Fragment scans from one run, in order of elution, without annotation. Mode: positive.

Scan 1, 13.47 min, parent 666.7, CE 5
strong (>30%): 108.4 311.3 312.3 368.8 479.3 489.1 508.7 571.8 625.1 627.6 628.6 642.5 666.6 666.6 666.7

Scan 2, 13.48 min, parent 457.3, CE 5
strong (>30%): 171.0 371.8 419.2 457.3 457.3 457.3 457.4
medium (5-30%): 333.0 416.3 439.4 440.3 457.3

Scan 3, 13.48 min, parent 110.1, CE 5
strong (>30%): 61.4 62.9 67.1 81.1 90.5 95.8 100.3 110.1 110.1
medium (5-30%): 51.3 52.9 55.4 70.1 71.8 83.7 90.4 93.3 100.2 103.2 109.9 110.1 110.5

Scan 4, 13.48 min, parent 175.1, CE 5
strong (>30%): 109.1 109.2 119.1 134.7 141.1 147.1 150.1 164.0 175.1 175.1
medium (5-30%): 72.7 80.2 112.9 120.1 135.1 136.0 158.1 160.1 175.2

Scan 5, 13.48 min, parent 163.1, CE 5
strong (>30%): 83.1 91.0 97.1 123.1 163.1
medium (5-30%): 89.6 99.0 104.0 108.1 110.0 124.1 125.1

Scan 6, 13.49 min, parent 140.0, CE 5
strong (>30%): 68.6 101.0
medium (5-30%): 97.1 99.0 101.0 103.0 124.1 129.2 140.0 140.1

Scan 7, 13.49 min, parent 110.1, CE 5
strong (>30%): 110.1
medium (5-30%): 70.1 79.1 81.0 95.1

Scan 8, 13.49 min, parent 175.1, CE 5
strong (>30%): 54.3 80.0 108.1 109.1 120.1 175.4

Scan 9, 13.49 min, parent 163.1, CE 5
strong (>30%): 93.3 110.1 124.1 125.1 125.1 138.1 163.1

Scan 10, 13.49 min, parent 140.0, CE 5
strong (>30%): 56.5 89.9 99.0 140.0 140.1
medium (5-30%): 99.0 100.0 124.1 140.0

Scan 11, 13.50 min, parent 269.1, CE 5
strong (>30%): 269.1
medium (5-30%): 241.1 243.1
weak (<5%): 52.8 57.9 59.4 65.1 89.0 133.2 141.1 155.6 206.0 211.1 211.1 213.0 213.1 225.0 226.0 227.4 242.3 246.1 269.3

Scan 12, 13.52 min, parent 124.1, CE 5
strong (>30%): 124.1 124.1
medium (5-30%): 81.0 81.1 82.0 86.4 97.1 108.3 110.1

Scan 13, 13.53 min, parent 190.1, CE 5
strong (>30%): 66.4 79.0 96.0 108.1 136.2 151.1 179.1 190.1 190.1
medium (5-30%): 96.0 147.1 148.1 149.1 152.4 165.1 175.1 176.1 177.1

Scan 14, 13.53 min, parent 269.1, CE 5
strong (>30%): 269.1
medium (5-30%): 242.1
weak (<5%): 108.1 119.4 127.0 133.1 137.0 147.0 178.8 191.1 195.1 213.0 226.0 234.8 241.1 241.1 253.1 255.1 255.2 258.2 269.3

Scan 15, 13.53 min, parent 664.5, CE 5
strong (>30%): 68.7 97.5 117.7 193.0 264.6 283.3 331.0 369.2 444.4 473.3 496.1 531.2 531.4 664.5 664.5 664.5
medium (5-30%): 63.4 121.0 146.1 150.1 164.9 382.9

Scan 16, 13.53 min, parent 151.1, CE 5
strong (>30%): 97.1 111.1 111.2 112.1 136.1 148.1 151.1
medium (5-30%): 67.0 104.2 110.1 111.1 111.1

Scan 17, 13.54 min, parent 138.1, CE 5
strong (>30%): 99.0 132.9
medium (5-30%): 59.0 85.1 95.1 97.0 97.1 97.1 98.0 99.1 122.1

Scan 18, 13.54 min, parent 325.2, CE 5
strong (>30%): 325.2
medium (5-30%): 67.1 71.1 109.1 112.6 163.1 175.8 177.1 221.1 224.2 241.2 245.9 251.1 296.2 297.1 325.2 325.3

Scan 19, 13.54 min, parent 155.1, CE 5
strong (>30%): 98.1 155.1 155.2
medium (5-30%): 83.8 96.9

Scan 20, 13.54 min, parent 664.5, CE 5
strong (>30%): 125.0 227.2 271.2 277.7 283.3 395.2 403.0 415.6 443.4 550.8 581.4 611.4 619.5 658.4 664.4 664.5 664.6 664.6
medium (5-30%): 235.8 240.3 329.2 664.5

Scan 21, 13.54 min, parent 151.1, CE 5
strong (>30%): 108.1 108.1 109.1 151.1
medium (5-30%): 81.1 110.1 135.1 151.1 151.1

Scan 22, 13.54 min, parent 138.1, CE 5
strong (>30%): 99.0 111.1
medium (5-30%): 81.0 101.0 107.2 121.0 121.1 138.1

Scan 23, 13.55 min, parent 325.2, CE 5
strong (>30%): 50.9 223.1 293.2 325.2
medium (5-30%): 84.1 201.1 224.1 257.1 312.1 325.1

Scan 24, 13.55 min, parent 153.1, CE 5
strong (>30%): 81.4 87.9 97.6 130.7 153.1
medium (5-30%): 53.1 54.2 64.3 68.0 71.6 71.9 80.9 82.7 91.1 97.4 100.8 111.4 114.0 121.2 137.5 150.6 152.9

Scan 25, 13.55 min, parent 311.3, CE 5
strong (>30%): 311.3
medium (5-30%): 71.3 109.5 111.3 125.2 167.0 201.1 219.9 221.2 222.1 244.5 270.2 311.3

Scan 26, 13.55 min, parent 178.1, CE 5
strong (>30%): 61.6 73.1 94.9 97.1 99.0 111.1 112.5 120.1 125.5 140.0 140.0 160.2 162.1 178.1

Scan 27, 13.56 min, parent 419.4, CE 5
strong (>30%): 67.1 117.1 200.8 205.1 251.1 277.1 291.1 366.7 376.6 377.0 380.1 419.4 419.4

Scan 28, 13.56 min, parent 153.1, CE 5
strong (>30%): 112.1 153.1
medium (5-30%): 122.1 134.1 138.1 153.1

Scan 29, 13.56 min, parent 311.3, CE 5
strong (>30%): 69.1 91.0 215.2 239.1 297.2 300.7 311.3
medium (5-30%): 91.2 101.6 121.1 189.2 237.6 251.1 256.8 270.9 311.3 311.3

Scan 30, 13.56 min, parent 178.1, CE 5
strong (>30%): 97.0 99.0 100.1 121.2 123.1 125.1 125.1 137.1 138.1 138.1 140.0 163.5 178.1

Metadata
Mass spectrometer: Waters SYNAPT G2-S
